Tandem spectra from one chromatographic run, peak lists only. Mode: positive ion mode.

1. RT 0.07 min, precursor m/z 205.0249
strong (>30%): 174.986 116.997 98.986 84.960
medium (5-30%): 184.970 181.015 163.002 156.973 153.019 144.993 135.008 120.981 120.953 102.969
weak (<5%): 202.983 201.011 200.951 176.986 170.964 158.993 142.985 138.992 138.964

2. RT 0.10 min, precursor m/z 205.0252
strong (>30%): 174.985 135.008 98.986 84.960
medium (5-30%): 193.958 184.970 181.015 163.004 156.974 153.016 144.993 138.966 120.981 120.952 116.998 102.969 101.987
weak (<5%): 185.969 138.990

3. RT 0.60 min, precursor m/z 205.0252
strong (>30%): 174.985 163.004 116.997 98.986 84.960
medium (5-30%): 202.982 184.970 181.014 156.974 153.019 144.993 138.966 135.008 120.980 120.954 102.970

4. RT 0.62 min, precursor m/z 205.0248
strong (>30%): 174.985 135.008 116.998 98.986 84.960
medium (5-30%): 184.969 181.014 163.004 158.990 156.976 153.018 144.992 120.980 102.970
weak (<5%): 140.983 138.965

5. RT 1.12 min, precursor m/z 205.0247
strong (>30%): 174.986 163.004 116.997 98.987 84.960
medium (5-30%): 202.979 192.999 184.969 181.014 156.973 153.020 144.993 138.989 138.964 135.007 120.982 102.970
weak (<5%): 176.110

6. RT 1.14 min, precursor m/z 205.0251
strong (>30%): 174.985 135.007 116.998 98.986 84.959
medium (5-30%): 184.971 181.013 163.005 158.992 156.976 153.020 144.992 138.963 120.983 102.970
weak (<5%): 166.960 56.966

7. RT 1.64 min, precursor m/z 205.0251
strong (>30%): 174.985 116.996 98.986 84.960
medium (5-30%): 184.967 181.012 163.003 158.991 156.975 153.018 144.993 138.963 135.006 102.971
weak (<5%): 120.954

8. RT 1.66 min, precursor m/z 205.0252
strong (>30%): 174.986 116.997 98.986 84.960
medium (5-30%): 192.996 184.971 181.015 174.959 163.004 158.991 156.977 153.017 144.994 135.007 102.970
weak (<5%): 138.960

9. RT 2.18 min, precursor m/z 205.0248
strong (>30%): 174.985 98.986 84.959
medium (5-30%): 184.970 181.015 163.004 158.991 156.973 153.018 144.993 138.962 135.008 120.982 116.998 102.970
weak (<5%): 170.963 166.959 148.948 104.959

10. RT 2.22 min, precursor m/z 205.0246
strong (>30%): 174.985 163.003 116.997 98.987 84.960
medium (5-30%): 184.971 181.012 156.974 153.019 144.991 138.964 135.008 120.982 120.953 102.971

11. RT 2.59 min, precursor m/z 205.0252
strong (>30%): 174.985 116.998 98.986 84.960
medium (5-30%): 192.996 184.970 181.013 163.003 158.989 156.976 153.019 144.990 140.979 138.966 135.008 120.980 104.958 102.970 101.988 81.959

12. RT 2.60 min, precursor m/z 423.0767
strong (>30%): 371.070
medium (5-30%): 381.055 372.071 363.044 353.060 335.050 317.038 226.051
weak (<5%): 399.068 382.052 373.074 354.058 331.216 279.093 208.036

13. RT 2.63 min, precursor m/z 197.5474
strong (>30%): 176.981 174.983 156.975
medium (5-30%): 194.990 192.987 189.995 182.025 180.047 175.977 174.001 171.986 158.969 156.012 154.060 140.959 140.017 139.019 138.964 132.051 125.003 120.954 110.059 108.045 107.060 106.991 92.050
weak (<5%): 193.988 192.032 170.970 162.033 130.959 116.975 112.948 98.987 93.056 84.960

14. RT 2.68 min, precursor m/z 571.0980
strong (>30%): 301.074
medium (5-30%): 303.076 302.076 293.014 279.093
weak (<5%): 448.861 295.011 226.026 156.012

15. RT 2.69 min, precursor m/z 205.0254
strong (>30%): 189.996 174.984 171.985 116.996 108.044 98.986 92.049 84.959
medium (5-30%): 190.997 184.970 181.011 166.980 164.029 163.001 156.974 156.012 153.976 153.019 150.025 148.970 144.992 140.981 140.018 137.017 135.007 133.063 132.054 130.959 115.945 113.968 112.948 107.061 103.925 102.970 97.937 93.058

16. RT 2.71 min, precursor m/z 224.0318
strong (>30%): 184.969 174.984 108.044
medium (5-30%): 208.005 194.991 189.996 176.981 171.986 170.964 166.961 163.003 156.973 156.011 140.961 138.964 135.010 134.944 122.969 116.997 98.988 93.058 92.050 84.959
weak (<5%): 202.973 188.973 175.985 159.967 158.968

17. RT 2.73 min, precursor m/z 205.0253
strong (>30%): 174.985 135.007 116.997 98.987 84.960
medium (5-30%): 189.996 184.970 181.013 171.988 163.003 158.988 156.975 156.010 153.017 144.993 138.963 130.958 120.981 108.046 104.960 103.926 102.970
weak (<5%): 92.047

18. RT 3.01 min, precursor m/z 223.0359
strong (>30%): 205.983 203.985 185.974 184.970 174.985 156.012 108.044
medium (5-30%): 221.056 219.047 204.988 200.950 194.991 189.004 188.978 187.972 186.980 186.092 184.075 176.982 170.962 167.966 158.968 157.017 156.975 140.016 116.996 110.060 108.065 107.060 103.925 98.987 93.057 92.049 84.960 76.927 74.932

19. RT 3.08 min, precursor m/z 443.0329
strong (>30%): 376.999 358.989
medium (5-30%): 403.007 378.998 378.004 360.990 359.997 342.980 340.979 338.910 322.967
weak (<5%): 401.005 386.902 337.886

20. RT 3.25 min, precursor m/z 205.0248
strong (>30%): 174.985 163.003 135.007 116.997 98.986 84.960
medium (5-30%): 184.972 181.014 156.973 153.020 144.992 138.964 120.982 102.969

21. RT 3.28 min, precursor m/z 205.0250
strong (>30%): 174.985 116.997 98.986 84.959
medium (5-30%): 184.971 181.013 163.002 156.975 153.019 144.992 138.964 135.008 122.970 120.983 102.970
weak (<5%): 138.994

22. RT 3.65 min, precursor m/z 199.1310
strong (>30%): 194.992 176.981 174.984 156.975
medium (5-30%): 192.985 177.981 175.988 174.001 158.971 140.960 138.964 125.003 120.952 106.991 97.007
weak (<5%): 194.947 150.979 137.981 122.949

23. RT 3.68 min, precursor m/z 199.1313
strong (>30%): 194.991 176.981 174.983
medium (5-30%): 192.986 175.975 158.971 156.973 140.959 138.966 125.001 120.952 106.992 97.006 84.958
weak (<5%): 179.965 173.999 116.975 98.988 78.995

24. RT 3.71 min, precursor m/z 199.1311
strong (>30%): 194.991 176.980 174.983 156.974
medium (5-30%): 199.129 192.985 175.990 173.998 168.965 158.971 140.958 138.962 125.003 106.991 97.007 84.959
weak (<5%): 116.974 105.035

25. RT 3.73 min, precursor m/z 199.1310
strong (>30%): 176.981 174.983 156.972
medium (5-30%): 199.131 194.989 192.993 175.983 174.001 170.965 158.972 155.986 140.959 138.964 125.002 106.994 84.958
weak (<5%): 157.978 127.041 120.952 72.988

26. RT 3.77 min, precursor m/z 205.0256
strong (>30%): 174.985 102.971 98.986 84.960
medium (5-30%): 184.970 181.014 174.958 163.002 156.975 153.018 144.992 138.965 135.007 120.982 116.997

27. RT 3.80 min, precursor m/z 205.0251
strong (>30%): 174.986 135.006 116.997 98.986 84.959
medium (5-30%): 184.969 181.013 163.004 156.974 153.019 144.991 138.966 102.970
weak (<5%): 201.006 176.983

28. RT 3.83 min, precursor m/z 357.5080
strong (>30%): 311.082 156.078 156.012 108.045
medium (5-30%): 349.028 330.059 312.089 306.067 299.906 250.001 246.110 245.105 230.046 170.056 155.067 127.052 92.048

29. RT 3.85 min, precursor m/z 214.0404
strong (>30%): 212.035 198.020 170.054 161.050 156.012 108.045 92.050 84.961
medium (5-30%): 202.032 200.946 199.065 198.995 197.017 194.025 180.011 174.986 172.088 159.079 158.059 157.018 148.945 142.986 140.015 133.980 131.062 120.082 113.985 110.059 109.045 107.059 107.003 93.056 81.044 80.050 65.038
weak (<5%): 161.999

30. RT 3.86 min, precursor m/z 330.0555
strong (>30%): 311.079 156.076 156.011 108.044
medium (5-30%): 306.062 299.901 288.050 286.931 250.005 248.055 245.103 231.993 230.078 230.043 218.024 214.086 212.037 202.034 177.051 170.054 157.063 154.062 137.004 127.049 118.994 105.035 93.058 92.048

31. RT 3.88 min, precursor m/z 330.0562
strong (>30%): 311.079 230.045 156.077 156.013 108.044 92.050
medium (5-30%): 290.892 286.928 268.923 260.929 253.004 250.002 248.055 247.119 245.105 240.010 231.998 230.930 230.079 214.086 212.036 202.038 173.060 170.058 157.080 157.059 154.061 149.063 127.052 105.033 93.057

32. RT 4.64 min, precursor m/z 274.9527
strong (>30%): 233.133 218.109 205.101 191.086 179.086 155.086 117.070 105.070 91.054
medium (5-30%): 252.963 234.952 217.102 207.118 204.094 203.085 193.101 192.093 178.078 141.069 129.070 115.053 84.081
weak (<5%): 231.119 216.096 190.078 128.064 103.054

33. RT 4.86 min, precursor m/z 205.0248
strong (>30%): 98.986 84.960
medium (5-30%): 184.971 181.016 174.986 163.004 156.972 153.019 144.992 135.006 116.998 102.969
weak (<5%): 138.965

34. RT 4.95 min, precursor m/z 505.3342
strong (>30%): 505.335
medium (5-30%): 446.865 428.848 410.846
weak (<5%): 414.842

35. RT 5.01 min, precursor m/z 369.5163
strong (>30%): 334.097 316.086
medium (5-30%): 360.080 335.099 317.090 308.089 298.074 247.934

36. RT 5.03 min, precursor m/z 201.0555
strong (>30%): 184.112 176.981
medium (5-30%): 198.995 196.112 194.988 185.114 174.985 158.972 156.083 150.980 106.993 98.986
weak (<5%): 175.984 170.962 140.960 125.002

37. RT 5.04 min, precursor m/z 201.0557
strong (>30%): 184.113 176.981
medium (5-30%): 196.111 194.991 185.117 170.965 168.082 158.971 156.082 125.004 98.986 84.960
weak (<5%): 182.096 177.982 175.975 174.987 156.975 154.065 150.959 116.997 116.977 106.991 97.007

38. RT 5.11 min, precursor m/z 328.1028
strong (>30%): 328.101 268.098
medium (5-30%): 319.099 317.090 316.088 298.075 286.112 284.096 269.098 212.106 184.113

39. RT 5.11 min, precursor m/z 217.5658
strong (>30%): 212.108 184.113
medium (5-30%): 213.110 198.997 185.116 156.082 153.019 135.006 116.997 98.985 70.981
weak (<5%): 215.024 200.993 200.949 197.057

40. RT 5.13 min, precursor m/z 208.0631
strong (>30%): 184.112
medium (5-30%): 196.112 185.115 174.985 156.081 88.991 70.981
weak (<5%): 184.970 168.081 156.976 155.072 138.964 135.008 84.958

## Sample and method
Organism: Homo sapiens
Acquired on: impact
Study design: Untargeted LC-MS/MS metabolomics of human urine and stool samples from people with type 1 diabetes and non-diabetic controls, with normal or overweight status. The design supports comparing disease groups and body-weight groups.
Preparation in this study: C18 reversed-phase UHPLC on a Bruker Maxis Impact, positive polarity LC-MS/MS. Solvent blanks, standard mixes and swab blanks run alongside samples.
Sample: run type: standard; method: C18 RP-UHPLC, positive mode, Bruker Maxis Impact
Project: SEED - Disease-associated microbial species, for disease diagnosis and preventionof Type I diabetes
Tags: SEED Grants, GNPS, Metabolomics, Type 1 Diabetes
